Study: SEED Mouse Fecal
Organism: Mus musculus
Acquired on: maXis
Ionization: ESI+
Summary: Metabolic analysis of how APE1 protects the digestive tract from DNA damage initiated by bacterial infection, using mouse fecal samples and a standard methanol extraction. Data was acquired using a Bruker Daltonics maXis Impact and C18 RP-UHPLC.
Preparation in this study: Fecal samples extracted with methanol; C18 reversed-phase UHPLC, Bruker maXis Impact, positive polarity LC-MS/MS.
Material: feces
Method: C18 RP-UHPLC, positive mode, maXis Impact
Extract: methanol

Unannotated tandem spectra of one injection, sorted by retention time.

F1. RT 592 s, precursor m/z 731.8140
117.090 (2)
123.041 (4)
137.057 (2)
195.097 (3)
197.079 (4)
209.076 (2)
255.119 (2)
329.152 (3)
729.596 (3)
731.812 (100)

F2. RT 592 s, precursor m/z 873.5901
117.089 (1)
123.041 (1)
197.076 (1)
389.247 (1)
447.285 (1)
505.330 (2)
621.410 (1)
679.449 (1)
737.488 (2)
873.590 (100)

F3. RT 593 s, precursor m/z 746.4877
123.041 (7)
133.084 (3)
137.055 (4)
181.081 (4)
193.085 (3)
197.076 (3)
237.105 (3)
329.152 (4)
387.196 (3)
746.487 (100)

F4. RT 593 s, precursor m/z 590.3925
123.040 (18)
137.057 (12)
181.080 (10)
197.077 (14)
255.118 (13)
329.152 (19)
587.491 (26)
587.541 (28)
588.494 (16)
590.391 (100)

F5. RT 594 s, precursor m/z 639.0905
123.040 (6)
137.056 (3)
181.082 (4)
197.076 (3)
209.076 (4)
211.091 (3)
237.107 (3)
255.117 (3)
637.297 (3)
639.088 (100)

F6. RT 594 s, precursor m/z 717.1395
117.089 (2)
123.040 (7)
137.056 (3)
197.077 (3)
209.076 (3)
255.118 (3)
329.154 (3)
715.451 (4)
715.559 (4)
717.135 (100)

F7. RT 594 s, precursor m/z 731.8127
123.040 (3)
133.085 (2)
137.055 (3)
181.082 (3)
197.077 (3)
253.102 (2)
255.116 (3)
329.154 (3)
729.575 (3)
731.811 (100)

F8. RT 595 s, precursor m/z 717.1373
123.040 (3)
137.056 (3)
181.083 (3)
197.076 (3)
329.154 (2)
669.398 (3)
670.397 (3)
702.391 (2)
715.575 (2)
717.135 (100)

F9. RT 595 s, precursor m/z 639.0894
123.041 (10)
137.057 (7)
181.082 (4)
193.081 (4)
197.076 (4)
209.076 (5)
223.094 (4)
255.116 (4)
329.150 (4)
639.087 (100)

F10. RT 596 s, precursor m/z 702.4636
123.040 (8)
137.056 (4)
181.082 (4)
195.097 (4)
197.076 (4)
209.077 (3)
329.153 (3)
387.192 (3)
699.546 (3)
702.460 (100)

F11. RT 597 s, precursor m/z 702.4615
117.091 (3)
123.041 (5)
137.055 (3)
181.082 (3)
195.096 (4)
197.076 (3)
255.119 (3)
329.151 (4)
699.541 (2)
702.460 (100)

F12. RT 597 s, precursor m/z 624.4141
393.965 (2)
455.981 (2)
475.988 (3)
477.983 (5)
539.998 (12)
558.008 (4)
622.019 (100)
624.412 (8)

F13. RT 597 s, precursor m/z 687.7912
123.041 (7)
137.056 (5)
181.082 (6)
195.096 (5)
197.075 (5)
255.118 (5)
329.151 (6)
685.429 (5)
685.563 (7)
687.784 (100)

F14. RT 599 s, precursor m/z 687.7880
123.040 (4)
137.055 (4)
195.097 (3)
197.076 (2)
209.076 (4)
237.107 (3)
329.151 (5)
385.178 (3)
685.561 (5)
687.784 (100)

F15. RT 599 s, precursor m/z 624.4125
393.965 (2)
475.988 (2)
477.982 (4)
539.998 (11)
558.009 (3)
622.019 (100)
624.412 (8)

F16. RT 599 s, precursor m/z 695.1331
117.090 (64)
123.040 (100)
181.081 (53)
197.075 (70)
237.105 (51)
271.113 (51)
329.153 (63)
389.247 (56)
403.243 (54)
505.329 (62)

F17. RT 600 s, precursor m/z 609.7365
123.041 (6)
181.081 (4)
197.074 (4)
211.091 (2)
237.108 (2)
255.116 (4)
329.155 (2)
389.244 (3)
447.288 (2)
609.735 (100)

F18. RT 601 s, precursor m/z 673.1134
123.041 (4)
175.129 (3)
181.079 (3)
197.076 (4)
209.078 (3)
253.101 (3)
329.154 (5)
671.421 (6)
671.548 (5)
673.108 (100)

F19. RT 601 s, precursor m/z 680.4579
123.040 (97)
137.055 (69)
197.076 (88)
209.075 (60)
255.116 (72)
329.154 (65)
409.258 (64)
549.303 (100)
605.365 (81)
661.428 (69)

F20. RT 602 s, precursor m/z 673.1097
123.040 (4)
137.056 (3)
181.081 (3)
195.098 (3)
197.074 (2)
313.156 (2)
329.151 (3)
671.425 (3)
671.532 (2)
673.108 (100)

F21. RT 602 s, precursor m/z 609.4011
123.039 (4)
137.056 (3)
181.081 (3)
195.095 (2)
197.076 (3)
237.105 (2)
251.121 (3)
255.117 (3)
505.328 (2)
609.400 (100)

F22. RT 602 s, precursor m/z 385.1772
121.060 (28)
123.041 (52)
137.057 (29)
179.065 (24)
181.082 (45)
183.059 (52)
197.075 (32)
251.120 (19)
253.101 (22)
255.116 (100)

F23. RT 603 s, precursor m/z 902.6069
175.129 (2)
389.245 (1)
563.371 (2)
621.406 (1)
679.447 (1)
795.528 (2)
843.539 (2)
843.881 (2)
844.208 (2)
902.606 (100)

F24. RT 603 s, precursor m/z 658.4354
117.091 (3)
123.040 (6)
181.083 (3)
195.095 (4)
197.075 (5)
209.075 (3)
237.105 (3)
267.116 (3)
329.153 (5)
658.431 (100)

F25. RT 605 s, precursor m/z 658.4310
123.039 (4)
137.055 (3)
181.081 (3)
193.081 (2)
197.075 (3)
209.076 (3)
237.106 (2)
329.150 (4)
655.552 (2)
658.430 (100)

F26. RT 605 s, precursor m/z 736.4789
117.089 (2)
123.040 (3)
133.083 (2)
137.055 (3)
181.080 (2)
195.096 (2)
197.074 (2)
255.116 (2)
403.184 (2)
736.477 (100)

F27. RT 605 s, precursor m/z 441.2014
123.040 (100)
181.081 (46)
183.059 (40)
193.079 (39)
197.076 (57)
209.075 (60)
235.125 (46)
237.104 (65)
251.120 (39)
255.115 (49)

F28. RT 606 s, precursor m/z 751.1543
117.089 (1)
123.040 (2)
133.084 (2)
137.055 (2)
181.079 (2)
195.097 (2)
197.074 (2)
255.114 (2)
329.150 (2)
751.152 (100)

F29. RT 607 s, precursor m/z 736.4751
99.078 (1)
117.089 (2)
123.039 (2)
133.083 (2)
181.081 (2)
197.075 (1)
209.073 (2)
271.108 (2)
505.322 (1)
736.474 (100)

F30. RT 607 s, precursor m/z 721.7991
117.089 (2)
123.039 (3)
137.053 (2)
181.079 (2)
197.074 (3)
255.114 (2)
719.198 (2)
719.448 (3)
719.695 (2)
721.798 (100)

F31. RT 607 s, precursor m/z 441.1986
121.061 (43)
123.039 (100)
137.054 (38)
181.080 (61)
193.078 (38)
197.075 (56)
209.073 (41)
237.104 (40)
251.123 (38)
255.115 (62)

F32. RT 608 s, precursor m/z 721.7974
117.089 (2)
123.038 (4)
133.083 (2)
175.127 (2)
181.080 (2)
197.072 (2)
255.113 (2)
329.147 (2)
719.448 (2)
721.795 (100)

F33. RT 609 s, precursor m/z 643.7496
123.038 (6)
137.053 (3)
181.078 (3)
193.078 (2)
195.094 (3)
197.073 (4)
209.073 (4)
211.088 (3)
329.148 (5)
643.749 (100)

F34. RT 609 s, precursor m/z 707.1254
117.089 (2)
123.038 (4)
133.082 (2)
137.054 (2)
193.078 (1)
197.072 (2)
255.113 (2)
329.146 (2)
403.186 (2)
707.120 (100)

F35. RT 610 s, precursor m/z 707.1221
117.089 (3)
123.038 (2)
137.053 (2)
197.074 (2)
211.088 (2)
255.112 (2)
329.147 (2)
389.241 (2)
403.184 (1)
707.121 (100)

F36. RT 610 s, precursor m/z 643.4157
123.038 (7)
137.054 (4)
181.078 (4)
195.093 (3)
197.074 (3)
209.072 (3)
235.123 (3)
255.114 (3)
329.150 (5)
643.414 (100)

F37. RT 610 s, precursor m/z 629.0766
123.039 (5)
137.053 (3)
181.078 (3)
193.079 (3)
197.073 (4)
255.113 (2)
329.147 (3)
627.390 (3)
627.513 (5)
629.074 (100)

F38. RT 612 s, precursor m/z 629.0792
123.039 (4)
137.054 (2)
181.080 (2)
197.072 (2)
209.074 (2)
267.114 (2)
329.150 (3)
389.241 (2)
627.517 (4)
629.077 (100)

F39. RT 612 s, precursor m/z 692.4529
123.039 (2)
137.055 (2)
181.080 (2)
197.074 (2)
235.125 (2)
255.117 (2)
329.148 (2)
387.188 (1)
505.319 (1)
692.450 (100)

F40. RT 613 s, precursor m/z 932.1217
389.241 (1)
447.283 (2)
505.324 (1)
563.371 (1)
621.409 (2)
679.442 (1)
737.485 (2)
878.227 (1)
930.610 (3)
932.123 (100)

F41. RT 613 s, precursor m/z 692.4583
123.041 (2)
137.056 (2)
181.082 (3)
197.076 (2)
209.076 (1)
255.117 (2)
329.153 (3)
447.288 (2)
505.328 (2)
692.456 (100)

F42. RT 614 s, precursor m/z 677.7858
123.040 (5)
137.055 (5)
209.077 (3)
255.118 (4)
329.154 (4)
674.931 (5)
675.179 (9)
675.434 (7)
675.681 (5)
677.781 (100)

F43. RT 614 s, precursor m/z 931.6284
117.089 (1)
389.249 (1)
447.286 (2)
505.328 (2)
563.365 (1)
621.408 (1)
679.449 (1)
737.492 (1)
878.566 (1)
931.629 (100)

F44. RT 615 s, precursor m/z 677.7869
117.090 (2)
123.042 (3)
137.056 (2)
197.077 (3)
255.118 (2)
674.927 (3)
675.181 (5)
675.432 (4)
675.689 (2)
677.785 (100)

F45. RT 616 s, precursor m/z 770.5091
117.090 (1)
123.040 (3)
137.057 (2)
181.082 (1)
195.097 (1)
197.076 (2)
209.078 (2)
255.120 (2)
329.156 (2)
770.509 (100)

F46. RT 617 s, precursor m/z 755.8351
117.090 (1)
123.041 (2)
137.057 (2)
181.084 (1)
197.077 (2)
209.077 (2)
211.092 (1)
237.109 (1)
295.148 (1)
755.833 (100)

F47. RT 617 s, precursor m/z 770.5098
117.089 (2)
123.042 (3)
133.084 (2)
137.056 (1)
181.081 (2)
197.075 (2)
209.078 (1)
237.109 (1)
255.118 (2)
770.507 (100)

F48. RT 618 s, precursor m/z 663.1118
123.041 (5)
137.058 (2)
181.081 (3)
195.099 (2)
197.076 (4)
209.077 (3)
255.116 (3)
329.153 (4)
447.288 (2)
663.108 (100)

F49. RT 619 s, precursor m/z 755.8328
117.090 (2)
123.041 (2)
181.081 (1)
195.099 (1)
197.078 (2)
209.076 (1)
255.119 (1)
329.154 (1)
447.287 (1)
755.832 (100)

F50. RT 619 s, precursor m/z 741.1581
123.040 (3)
137.057 (1)
195.098 (1)
197.077 (2)
209.079 (1)
255.118 (1)
329.153 (2)
385.178 (1)
389.250 (1)
741.157 (100)

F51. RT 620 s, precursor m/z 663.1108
123.042 (2)
137.056 (2)
181.082 (2)
195.097 (1)
197.077 (2)
211.093 (1)
237.107 (1)
329.151 (2)
460.297 (1)
663.109 (100)

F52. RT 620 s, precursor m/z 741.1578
123.041 (2)
137.056 (1)
181.083 (1)
253.102 (1)
255.118 (1)
329.155 (1)
432.265 (1)
737.487 (1)
739.356 (1)
741.157 (100)

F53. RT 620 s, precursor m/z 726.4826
123.040 (2)
181.080 (2)
197.076 (2)
209.076 (2)
255.117 (2)
329.154 (2)
722.962 (2)
723.213 (2)
723.471 (2)
726.482 (100)

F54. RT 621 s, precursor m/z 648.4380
123.041 (4)
137.056 (3)
197.077 (3)
211.092 (2)
255.119 (2)
329.154 (4)
447.287 (2)
505.329 (2)
645.535 (2)
648.434 (100)

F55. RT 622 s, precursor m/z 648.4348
123.041 (3)
197.077 (2)
255.118 (2)
329.154 (3)
389.245 (2)
447.289 (2)
467.306 (2)
505.330 (2)
621.418 (2)
648.433 (100)

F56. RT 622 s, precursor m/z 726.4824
123.040 (4)
137.056 (2)
193.081 (1)
195.099 (1)
209.077 (1)
237.108 (2)
253.104 (1)
329.153 (1)
497.315 (1)
726.482 (100)

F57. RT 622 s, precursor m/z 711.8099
117.091 (2)
123.041 (2)
137.057 (2)
181.082 (2)
197.077 (2)
209.077 (3)
237.108 (2)
255.118 (2)
329.154 (2)
711.807 (100)

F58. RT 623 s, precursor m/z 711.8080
117.092 (2)
123.040 (4)
137.056 (2)
181.082 (2)
197.076 (2)
209.076 (1)
329.153 (2)
369.184 (1)
381.183 (1)
711.806 (100)

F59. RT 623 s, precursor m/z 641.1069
380.242 (85)
389.249 (78)
409.262 (100)
438.283 (94)
447.290 (72)
467.302 (88)
496.324 (59)
505.328 (55)
525.341 (47)
563.369 (45)

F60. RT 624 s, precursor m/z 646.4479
123.041 (100)
197.077 (66)
255.118 (59)
329.153 (85)
438.283 (47)
447.288 (72)
467.306 (46)
563.371 (61)
621.414 (51)
643.552 (46)

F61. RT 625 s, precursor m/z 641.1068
123.041 (85)
380.242 (77)
389.246 (77)
409.262 (100)
409.764 (58)
438.283 (92)
447.287 (87)
467.304 (62)
496.328 (62)
505.330 (64)

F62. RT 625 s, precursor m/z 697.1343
115.076 (2)
117.091 (2)
123.041 (5)
137.056 (2)
181.082 (2)
197.078 (4)
267.119 (2)
329.156 (3)
679.453 (2)
697.131 (100)

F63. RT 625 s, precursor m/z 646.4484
123.041 (99)
137.056 (57)
181.081 (63)
329.156 (100)
389.249 (57)
447.286 (92)
467.306 (65)
563.372 (70)
621.411 (70)
643.512 (60)

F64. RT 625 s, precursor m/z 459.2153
121.062 (30)
123.041 (100)
137.056 (54)
181.083 (53)
183.062 (48)
195.098 (32)
197.077 (58)
255.118 (79)
457.342 (30)
459.219 (31)

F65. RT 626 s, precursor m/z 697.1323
123.041 (3)
137.056 (2)
181.082 (2)
195.097 (2)
197.077 (2)
209.076 (2)
237.105 (2)
329.154 (2)
395.247 (2)
697.131 (100)

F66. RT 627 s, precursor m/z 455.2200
123.041 (100)
137.056 (45)
179.067 (30)
181.082 (39)
183.061 (27)
193.083 (60)
209.077 (53)
223.094 (29)
237.109 (35)
455.221 (28)

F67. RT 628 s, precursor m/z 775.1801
123.041 (2)
133.085 (2)
137.057 (1)
181.081 (1)
193.082 (1)
195.098 (2)
197.078 (2)
255.117 (2)
773.627 (2)
775.179 (100)

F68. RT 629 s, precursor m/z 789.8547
137.057 (2)
193.082 (2)
197.076 (2)
209.074 (2)
237.107 (2)
255.118 (2)
271.112 (2)
387.194 (2)
787.629 (2)
789.854 (100)

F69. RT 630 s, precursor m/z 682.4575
123.040 (4)
181.083 (3)
197.076 (3)
209.077 (2)
237.108 (2)
255.116 (2)
295.150 (2)
678.938 (3)
679.453 (2)
682.455 (100)

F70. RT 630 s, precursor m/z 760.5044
117.090 (1)
123.041 (2)
137.056 (2)
181.081 (2)
197.077 (2)
209.076 (2)
253.102 (1)
255.117 (1)
329.154 (2)
760.504 (100)

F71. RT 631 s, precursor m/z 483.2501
123.040 (100)
137.056 (38)
181.081 (52)
195.098 (35)
197.076 (40)
209.077 (46)
223.092 (48)
235.129 (37)
237.108 (59)
295.149 (38)

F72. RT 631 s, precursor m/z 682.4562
123.041 (3)
137.056 (2)
193.082 (2)
197.078 (2)
255.118 (2)
329.155 (2)
433.276 (1)
505.331 (1)
679.445 (2)
682.455 (100)

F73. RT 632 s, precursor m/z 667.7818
123.040 (3)
197.078 (2)
209.076 (2)
237.107 (2)
255.117 (2)
329.154 (2)
389.246 (2)
447.289 (3)
505.329 (2)
667.781 (100)

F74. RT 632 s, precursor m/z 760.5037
123.041 (2)
137.057 (1)
181.083 (1)
197.076 (2)
255.118 (1)
621.405 (1)
757.371 (1)
757.580 (1)
757.617 (1)
760.503 (100)

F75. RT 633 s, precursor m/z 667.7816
117.090 (2)
123.040 (3)
193.083 (1)
237.107 (2)
380.242 (3)
409.264 (2)
438.284 (2)
447.289 (2)
467.303 (2)
667.780 (100)

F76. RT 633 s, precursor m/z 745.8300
123.041 (2)
137.058 (2)
181.083 (1)
193.082 (1)
197.078 (1)
237.108 (1)
255.118 (2)
329.156 (1)
743.609 (1)
745.829 (100)

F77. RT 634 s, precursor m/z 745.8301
123.041 (2)
137.056 (1)
197.075 (2)
255.118 (2)
329.155 (2)
385.178 (1)
387.197 (1)
447.287 (1)
743.610 (1)
745.828 (100)

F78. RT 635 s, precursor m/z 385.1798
121.061 (17)
123.041 (52)
139.072 (15)
179.067 (19)
181.083 (42)
183.062 (38)
197.077 (21)
209.077 (16)
237.107 (24)
255.119 (100)

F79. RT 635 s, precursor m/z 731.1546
123.040 (2)
137.056 (2)
181.083 (2)
197.076 (2)
209.077 (1)
255.120 (1)
329.155 (1)
369.184 (1)
729.594 (2)
731.153 (100)

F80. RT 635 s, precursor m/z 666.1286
181.082 (66)
329.154 (46)
389.250 (65)
409.262 (66)
438.284 (51)
447.287 (100)
467.302 (65)
505.328 (78)
563.371 (57)
621.414 (63)

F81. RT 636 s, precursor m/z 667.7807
123.042 (1)
389.247 (1)
409.263 (1)
438.284 (1)
447.289 (1)
467.302 (1)
496.324 (1)
505.331 (2)
621.410 (1)
667.780 (100)

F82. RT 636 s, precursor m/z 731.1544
123.041 (2)
197.076 (1)
253.102 (1)
255.117 (1)
329.155 (2)
387.195 (1)
475.303 (1)
505.331 (1)
729.602 (2)
731.153 (100)

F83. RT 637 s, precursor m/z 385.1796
123.042 (78)
137.057 (18)
165.050 (20)
181.082 (46)
183.061 (48)
197.076 (40)
223.093 (18)
237.108 (22)
255.119 (100)
385.181 (22)

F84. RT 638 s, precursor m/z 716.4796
123.040 (4)
197.077 (2)
209.078 (2)
255.119 (2)
329.155 (2)
369.185 (1)
667.779 (2)
668.114 (2)
714.959 (2)
716.477 (100)

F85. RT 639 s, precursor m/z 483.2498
123.040 (100)
137.056 (30)
181.082 (48)
193.082 (38)
195.098 (31)
209.077 (32)
235.127 (29)
237.108 (56)
255.120 (39)
295.148 (28)

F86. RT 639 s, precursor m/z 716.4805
117.090 (1)
123.042 (2)
137.057 (2)
181.084 (2)
197.076 (2)
209.076 (1)
329.156 (2)
447.289 (1)
482.311 (1)
716.480 (100)

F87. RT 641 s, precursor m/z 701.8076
123.042 (6)
179.068 (3)
181.082 (4)
183.062 (3)
197.078 (3)
255.119 (4)
329.154 (4)
699.339 (3)
699.592 (4)
701.806 (100)

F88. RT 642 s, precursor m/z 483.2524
123.041 (100)
137.057 (40)
181.083 (72)
193.083 (48)
209.077 (45)
223.093 (46)
237.109 (47)
295.152 (33)
481.246 (40)
483.255 (37)

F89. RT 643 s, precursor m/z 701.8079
123.041 (3)
137.057 (2)
181.084 (2)
195.099 (2)
197.079 (2)
237.109 (2)
255.120 (3)
329.156 (3)
699.592 (2)
701.807 (100)

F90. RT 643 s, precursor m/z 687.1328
123.042 (3)
137.058 (4)
197.078 (3)
209.077 (2)
255.120 (3)
329.156 (4)
447.290 (3)
685.432 (4)
685.576 (2)
687.132 (100)

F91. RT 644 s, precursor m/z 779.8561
117.092 (1)
123.041 (2)
181.084 (1)
197.077 (2)
237.108 (1)
311.144 (1)
403.247 (1)
409.265 (1)
621.407 (1)
779.855 (100)

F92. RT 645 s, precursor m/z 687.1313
123.041 (2)
329.155 (2)
409.264 (2)
447.289 (2)
467.305 (2)
505.330 (2)
679.456 (2)
685.430 (2)
685.575 (2)
687.130 (100)

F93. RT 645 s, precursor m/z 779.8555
123.041 (2)
133.086 (1)
181.085 (1)
197.078 (1)
237.108 (1)
255.120 (1)
329.155 (1)
461.289 (1)
777.378 (1)
779.855 (100)

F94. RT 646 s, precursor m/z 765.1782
123.041 (2)
181.083 (1)
193.081 (1)
195.099 (1)
197.077 (1)
211.092 (1)
255.119 (1)
329.155 (2)
621.416 (1)
765.178 (100)

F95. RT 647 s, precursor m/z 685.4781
329.153 (82)
380.244 (79)
409.263 (100)
438.284 (89)
447.293 (87)
467.305 (87)
496.326 (87)
505.328 (89)
621.413 (98)
682.445 (79)

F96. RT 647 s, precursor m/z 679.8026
380.242 (53)
389.250 (52)
409.264 (100)
438.284 (96)
438.786 (47)
447.290 (71)
467.303 (74)
496.325 (78)
505.332 (56)
525.347 (61)

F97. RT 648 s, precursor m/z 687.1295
117.090 (1)
409.262 (1)
438.285 (1)
447.290 (1)
467.307 (2)
496.327 (1)
621.414 (1)
679.453 (1)
685.433 (1)
687.129 (100)

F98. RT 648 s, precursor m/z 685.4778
329.153 (73)
409.264 (83)
438.285 (79)
447.291 (97)
467.306 (100)
496.327 (82)
505.330 (76)
563.371 (72)
621.412 (78)
679.456 (95)

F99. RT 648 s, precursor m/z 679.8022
117.091 (59)
380.243 (66)
389.248 (57)
409.263 (98)
438.285 (100)
447.290 (77)
467.306 (88)
496.328 (71)
505.331 (57)
525.344 (51)

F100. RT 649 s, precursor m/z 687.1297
380.245 (1)
409.263 (1)
438.284 (1)
447.290 (2)
467.306 (1)
496.326 (1)
505.331 (1)
679.454 (1)
685.438 (1)
687.129 (100)

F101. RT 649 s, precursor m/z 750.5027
123.041 (2)
181.083 (1)
195.098 (1)
197.078 (1)
209.077 (1)
255.118 (1)
329.157 (1)
387.194 (1)
737.493 (1)
750.502 (100)

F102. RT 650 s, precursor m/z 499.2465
123.041 (100)
181.083 (69)
195.097 (52)
197.079 (38)
209.077 (34)
235.128 (33)
237.108 (47)
251.122 (35)
255.119 (59)
309.163 (37)

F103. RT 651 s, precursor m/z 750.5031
123.041 (2)
181.083 (1)
195.098 (1)
197.078 (1)
209.079 (1)
255.118 (1)
329.154 (1)
387.198 (1)
505.332 (1)
750.503 (100)

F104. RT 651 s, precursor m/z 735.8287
123.042 (2)
181.083 (2)
197.077 (2)
255.118 (1)
329.157 (2)
424.267 (1)
686.797 (2)
687.133 (2)
687.465 (3)
735.828 (100)

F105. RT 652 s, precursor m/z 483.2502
123.041 (100)
181.083 (48)
209.077 (42)
221.114 (37)
235.129 (30)
237.110 (67)
251.126 (31)
295.151 (52)
481.236 (39)
483.254 (44)

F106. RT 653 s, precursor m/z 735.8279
137.056 (1)
195.098 (1)
197.077 (1)
209.077 (1)
211.093 (1)
237.107 (1)
329.155 (1)
403.197 (1)
687.130 (1)
735.827 (100)

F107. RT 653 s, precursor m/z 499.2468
121.062 (39)
123.040 (100)
137.057 (46)
181.082 (64)
195.099 (35)
197.078 (36)
209.078 (44)
237.109 (49)
251.123 (38)
255.118 (50)

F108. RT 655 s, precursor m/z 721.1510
123.041 (3)
181.083 (2)
197.078 (2)
209.078 (2)
255.118 (2)
329.155 (3)
718.711 (2)
718.967 (3)
719.465 (2)
721.151 (100)

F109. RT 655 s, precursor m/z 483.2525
123.041 (100)
181.083 (58)
195.099 (46)
209.075 (40)
223.092 (44)
235.128 (53)
237.108 (72)
251.122 (44)
295.149 (41)
481.234 (42)

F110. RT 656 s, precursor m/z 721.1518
123.041 (2)
137.057 (1)
181.082 (2)
197.076 (2)
255.118 (2)
329.156 (2)
718.713 (2)
718.965 (2)
719.210 (1)
721.151 (100)

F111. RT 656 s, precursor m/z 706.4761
123.042 (4)
137.057 (2)
197.077 (2)
209.077 (2)
255.117 (3)
329.155 (3)
385.185 (2)
403.192 (2)
467.307 (2)
706.475 (100)

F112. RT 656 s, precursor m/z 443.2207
121.061 (35)
123.041 (100)
137.058 (38)
177.087 (35)
181.083 (40)
183.062 (37)
195.098 (34)
197.078 (49)
237.109 (66)
255.117 (57)

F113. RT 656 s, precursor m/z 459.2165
123.041 (100)
137.056 (42)
181.084 (59)
183.062 (35)
193.083 (27)
195.097 (31)
197.077 (63)
253.101 (28)
255.118 (80)
457.341 (29)

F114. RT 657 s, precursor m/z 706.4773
123.041 (2)
181.082 (2)
197.078 (1)
209.078 (1)
329.155 (2)
438.284 (1)
467.306 (2)
496.325 (1)
679.460 (1)
706.477 (100)

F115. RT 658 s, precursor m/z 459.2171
121.062 (27)
123.042 (100)
137.057 (54)
181.082 (59)
197.078 (35)
237.109 (33)
253.102 (29)
255.119 (99)
269.134 (32)
457.237 (34)

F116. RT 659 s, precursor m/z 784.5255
123.042 (2)
181.083 (1)
209.077 (1)
211.093 (1)
237.107 (2)
255.119 (1)
385.180 (1)
425.215 (1)
468.294 (1)
784.524 (100)

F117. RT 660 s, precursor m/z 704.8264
123.041 (67)
329.155 (67)
389.248 (85)
409.264 (89)
438.284 (100)
447.290 (91)
467.306 (93)
496.324 (77)
621.416 (59)
679.455 (84)

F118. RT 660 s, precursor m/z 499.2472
123.040 (100)
137.058 (40)
179.067 (29)
181.083 (54)
195.097 (47)
197.077 (40)
223.092 (37)
237.108 (43)
251.125 (29)
255.120 (46)
